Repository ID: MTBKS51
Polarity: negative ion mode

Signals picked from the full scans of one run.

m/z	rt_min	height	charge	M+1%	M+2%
118.946	0.37	5.4e0	-	-	-
148.883	0.37	3.0e0	-	-	-
178.981	0.38	1.2e1	-	-	-
116.928	0.39	1.5e1	-	-	-
262.854	0.39	5.1e0	-	-	-
611.115	0.39	3.0e0	-	-	-
148.898	0.40	3.0e0	-	-	-
105.929	0.40	2.0e0	-	-	-
136.908	0.41	5.6e0	-	-	-
190.928	0.41	1.6e1	-	-	-
134.984	0.41	1.4e1	-	-	-
118.996	0.41	9.1e0	-	-	-
114.943	0.41	3.0e0	-	-	-
100.935	0.42	5.8e0	-	-	-
122.901	0.42	2.0e0	-	-	-
100.930	0.43	4.1e0	-	-	-
164.896	0.45	5.5e0	-	-	-
484.748	0.45	2.0e0	-	-	-
151.903	0.46	2.0e0	-	-	-
134.990	0.46	1.1e1	-	-	-
134.862	0.46	6.1e0	-	-	-
135.905	0.46	5.1e0	-	-	-
469.756	0.47	3.0e0	-	-	-
180.897	0.48	8.1e0	-	-	-
118.989	0.49	1.6e1	-	-	-
183.012	0.50	1.8e1	-	-	-
145.931	0.50	5.1e0	-	-	-
150.914	0.51	5.1e0	-	-	-
122.891	0.51	2.0e0	-	-	-
262.854	0.52	9.1e0	-	-	-
159.887	0.52	6.1e0	-	-	-
125.872	0.53	3.0e0	-	-	-
180.969	0.54	5.1e0	-	-	-
103.917	0.56	7.1e0	-	-	-
170.866	0.58	4.1e0	-	-	-
129.879	0.58	4.1e0	-	-	-
190.925	0.58	1.8e1	-	-	-
178.973	0.58	1.6e1	-	-	-
152.904	0.58	7.1e0	-	-	-
134.983	0.60	1.4e1	-	-	-
